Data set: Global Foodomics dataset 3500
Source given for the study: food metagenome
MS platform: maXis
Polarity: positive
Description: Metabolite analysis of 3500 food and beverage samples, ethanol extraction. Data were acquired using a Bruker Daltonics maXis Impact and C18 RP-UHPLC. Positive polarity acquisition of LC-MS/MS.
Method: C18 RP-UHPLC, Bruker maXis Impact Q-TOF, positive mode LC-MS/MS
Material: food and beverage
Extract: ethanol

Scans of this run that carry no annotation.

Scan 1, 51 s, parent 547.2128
146.060 15
147.062 4
188.070 100
189.072 11
205.098 25
206.099 5
365.105 32
366.102 4

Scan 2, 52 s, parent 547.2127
146.058 15
159.091 5
188.070 100
189.074 13
205.095 18
206.099 4
365.105 52
366.106 8

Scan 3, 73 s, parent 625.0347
393.971 2
475.993 2
477.990 4
540.006 12
558.016 4
622.029 100
623.032 17

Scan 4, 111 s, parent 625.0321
393.970 2
455.987 2
475.995 3
477.990 4
540.006 11
558.016 5
622.029 100
623.032 18

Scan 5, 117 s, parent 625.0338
393.971 2
455.989 2
475.995 3
477.989 4
540.006 12
558.016 4
622.029 100
623.032 17

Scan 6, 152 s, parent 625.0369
393.970 2
455.988 2
475.993 3
477.989 5
540.006 11
558.016 4
622.029 100
623.032 18

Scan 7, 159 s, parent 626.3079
393.973 3
394.973 2
416.972 2
456.991 3
475.999 2
476.999 2
477.988 3
478.993 4
540.004 3
541.008 12
542.014 2
558.013 2
559.016 4
622.029 5
623.032 100
624.033 25

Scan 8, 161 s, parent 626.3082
393.969 3
456.988 3
477.990 3
478.989 4
540.006 3
541.006 13
542.011 2
559.020 6
622.031 5
623.033 100
624.034 26

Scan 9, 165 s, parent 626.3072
331.952 2
384.275 3
476.994 3
477.992 3
478.989 4
540.004 3
541.008 11
542.008 3
559.014 5
622.033 6
623.032 100
624.036 28

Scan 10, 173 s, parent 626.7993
175.118 5
369.139 6
385.255 15
386.259 4
394.969 4
415.975 5
477.999 4
478.988 5
479.985 5
513.317 4
541.006 10
542.012 14
559.020 4
560.019 5
622.023 7
623.031 52
624.034 100
625.034 10

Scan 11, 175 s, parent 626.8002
332.955 3
385.254 7
414.982 6
456.986 4
476.998 4
477.995 4
478.993 5
480.001 4
541.005 9
542.014 11
560.021 6
622.030 7
623.032 56
624.035 100
625.034 13

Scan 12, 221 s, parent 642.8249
70.066 12
127.085 5
129.104 6
130.048 9
147.076 28
155.082 12
173.127 18
201.123 9
205.082 7
216.132 6
227.100 6
241.136 4
244.129 100
245.133 19
302.135 54
303.131 6
503.243 5
528.275 6

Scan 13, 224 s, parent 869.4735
198.124 11
226.118 54
355.161 88
356.167 16
426.238 11
454.228 59
455.231 20
525.266 34
526.271 11
567.310 23
624.335 64
625.337 33
682.345 13
699.366 100
700.374 28
737.420 31
738.424 19
869.471 65

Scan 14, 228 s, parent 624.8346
393.970 3
455.986 2
475.994 3
477.988 4
540.005 11
558.017 4
622.029 100
623.032 17

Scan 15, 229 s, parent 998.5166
226.119 25
262.102 12
355.160 62
426.231 13
454.233 57
455.235 13
525.268 26
526.269 10
567.314 19
596.342 14
624.338 61
625.345 15
737.417 30
738.416 13
828.407 52
829.412 26
981.490 12
998.518 100

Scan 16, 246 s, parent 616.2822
129.103 19
189.086 41
217.082 44
274.103 76
275.105 15
308.173 26
325.197 14
331.950 17
393.972 16
413.979 18
415.973 15
455.987 26
475.995 19
477.992 19
540.006 52
555.360 100
556.366 34
558.019 19

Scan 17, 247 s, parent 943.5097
228.132 19
229.118 44
244.094 36
342.204 17
357.178 34
358.135 30
456.244 24
471.219 37
567.275 25
584.304 27
585.290 46
586.291 19
699.335 25
715.399 17
795.385 22
812.416 65
813.416 34
943.516 100

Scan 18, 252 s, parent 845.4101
183.149 100
184.151 15
188.069 13
205.097 16
211.143 46
212.149 6
268.164 9
318.183 17
342.183 6
355.198 5
415.231 62
416.240 12
484.246 7
629.291 5
686.831 6
743.365 12
743.867 8
845.409 71

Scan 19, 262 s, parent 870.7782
120.083 9
147.074 6
183.146 5
239.068 14
244.129 50
245.129 13
341.180 100
342.188 20
395.212 5
449.135 8
463.176 8
467.148 10
468.147 5
485.154 13
665.213 5
673.329 6
798.899 6
799.912 5

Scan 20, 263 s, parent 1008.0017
183.150 30
211.143 29
212.103 13
239.070 6
318.180 11
325.187 15
326.185 6
365.109 7
415.234 46
416.238 13
422.243 7
455.147 5
535.327 8
546.274 6
845.405 5
905.956 6
950.966 6
1007.999 100

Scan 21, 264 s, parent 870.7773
147.075 5
226.119 7
239.066 7
244.129 52
245.128 8
341.183 100
342.184 15
365.095 5
367.233 6
395.229 7
467.138 5
526.280 9
673.342 10
799.409 8

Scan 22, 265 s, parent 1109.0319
183.149 12
184.108 12
211.143 24
212.104 50
316.149 9
318.178 9
415.235 100
416.238 21
422.242 17
527.247 11
546.270 13
845.416 8
845.913 9
950.956 30
951.460 28
951.958 18
952.460 11
1109.033 40

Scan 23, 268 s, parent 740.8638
70.066 10
166.085 8
167.083 8
185.092 13
217.134 22
226.155 21
233.095 19
245.133 7
261.088 9
263.139 100
264.142 15
326.169 7
358.141 6
389.223 12
610.820 6
611.321 12
714.386 8
715.383 6

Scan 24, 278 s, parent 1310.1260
141.100 6
183.149 9
211.143 15
415.234 60
416.237 15
534.223 13
546.274 9
605.256 21
606.261 7
647.307 8
690.350 15
691.347 6
700.329 10
718.340 55
719.344 19
929.430 7
1102.512 5
1310.128 100

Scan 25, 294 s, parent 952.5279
136.077 13
169.131 7
197.128 13
217.130 7
226.120 7
230.115 7
245.128 10
296.194 10
314.168 6
326.172 5
340.167 13
342.182 7
395.262 6
455.261 6
583.325 11
719.378 6
834.470 10
952.530 100

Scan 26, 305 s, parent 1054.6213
136.075 56
199.181 40
211.143 20
227.176 58
231.170 16
258.108 20
292.129 58
390.240 26
405.217 21
421.171 43
441.306 43
518.299 30
534.256 24
647.341 82
648.342 25
730.955 17
731.455 18
1054.624 100

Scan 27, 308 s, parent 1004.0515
86.097 38
120.081 82
136.075 100
169.134 66
181.097 35
197.129 53
211.144 26
226.119 25
231.171 69
258.109 46
292.131 39
395.229 28
421.173 38
441.307 56
730.953 35
731.457 43
798.910 33
799.411 28

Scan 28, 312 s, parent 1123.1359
120.081 70
136.076 69
169.133 94
185.165 51
197.128 91
213.160 56
231.170 65
258.108 55
292.128 52
310.213 93
421.173 60
441.307 95
730.954 100
731.455 84
744.081 57
1008.548 55
1008.880 52
1094.672 57

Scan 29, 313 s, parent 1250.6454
203.102 32
216.099 21
231.097 47
233.095 19
285.120 12
303.128 14
323.171 21
331.161 15
395.226 15
410.208 15
428.213 89
429.214 21
526.273 14
533.221 17
543.318 18
640.365 100
641.367 27
646.304 13

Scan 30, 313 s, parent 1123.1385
120.080 64
136.075 51
169.133 72
185.164 51
197.128 72
213.160 62
231.170 59
258.107 44
292.131 64
310.213 100
421.171 57
441.309 67
615.874 40
730.951 80
731.452 54
744.080 44
1008.881 42
1094.673 51

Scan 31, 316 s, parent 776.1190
86.098 22
120.079 24
136.075 22
169.130 14
183.148 15
191.118 49
192.120 13
197.127 12
219.113 98
220.114 12
231.169 58
292.129 19
332.197 100
333.196 19
417.284 11
445.280 28
446.286 12
711.391 12

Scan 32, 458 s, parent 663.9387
89.060 41
133.084 100
144.076 33
177.112 85
184.073 76
622.035 25

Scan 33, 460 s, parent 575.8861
87.043 23
89.060 59
124.080 24
133.085 100
144.077 51
166.092 20
177.111 66
178.115 18
188.105 28
210.118 17
221.139 45
289.161 24
333.187 28
375.199 17
377.212 28

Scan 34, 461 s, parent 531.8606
89.061 59
102.067 22
124.082 17
133.086 100
144.078 35
166.091 22
177.112 44
231.078 14
289.165 15
333.192 42
377.211 20
525.286 14

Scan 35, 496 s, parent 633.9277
89.060 61
133.084 100
144.077 43
177.111 58
377.215 40

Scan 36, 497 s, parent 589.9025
133.084 73
144.077 20
177.112 50
184.073 78
221.135 22
333.198 29
377.220 20
587.553 100

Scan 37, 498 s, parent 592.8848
133.086 11
177.111 8
184.074 84
367.247 13
592.882 100

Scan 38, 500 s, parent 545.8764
89.060 49
133.085 100

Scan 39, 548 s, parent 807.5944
146.980 8
184.072 22
207.996 10
409.293 70
410.296 16
411.300 4
421.293 100
422.295 22
423.302 5

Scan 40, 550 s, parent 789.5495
109.102 2
125.001 4
184.073 100
185.077 6
350.269 3
409.292 5
601.517 4
603.534 48
604.538 16
605.553 16
606.554 5
786.600 3

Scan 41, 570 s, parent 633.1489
223.062 10
225.043 7
225.062 8
226.041 5
231.082 8
285.008 8
287.005 7
299.058 5
300.060 5
301.061 10
355.070 14
356.073 8
357.065 19
358.070 5
361.026 6
373.098 4
423.308 4
633.150 100

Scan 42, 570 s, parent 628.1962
149.044 11
223.064 40
225.043 32
266.999 9
281.053 10
285.010 41
286.009 11
297.082 7
299.062 67
300.062 16
301.059 10
355.070 100
356.071 33
357.069 17
359.028 23
360.027 10
371.101 20
373.093 8

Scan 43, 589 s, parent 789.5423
86.098 2
184.073 100
185.076 7
267.268 4
337.271 2
341.302 4
603.535 40
604.536 19
605.548 20
606.560 5
786.596 3

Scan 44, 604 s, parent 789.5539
184.073 100
185.077 5
603.536 39
604.540 14
605.549 15
606.548 7
787.042 4
787.604 3

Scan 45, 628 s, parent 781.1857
184.076 7
190.900 3
223.058 3
225.038 7
285.007 7
299.062 16
300.064 4
301.060 6
355.070 16
356.066 7
357.070 12
358.067 6
359.025 8
360.025 3
361.023 4
365.107 4
373.083 4
781.188 100

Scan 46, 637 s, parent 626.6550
331.952 4
394.966 5
414.978 4
478.002 4
478.981 4
540.007 5
541.007 16
542.011 6
559.029 5
560.032 5
622.034 5
623.031 100
624.035 64
625.035 7

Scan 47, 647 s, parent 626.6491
289.945 4
478.977 5
540.008 6
541.009 16
542.013 4
559.024 8
622.032 6
623.032 100
624.034 68
625.040 6

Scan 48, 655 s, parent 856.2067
223.067 6
285.010 6
299.060 8
301.060 7
305.981 9
355.070 8
356.075 13
357.071 20
358.069 14
359.027 8
359.066 7
361.020 12
365.111 17
371.103 7
373.099 10
447.121 9
856.208 100

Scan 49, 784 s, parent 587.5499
365.106 4
587.550 100
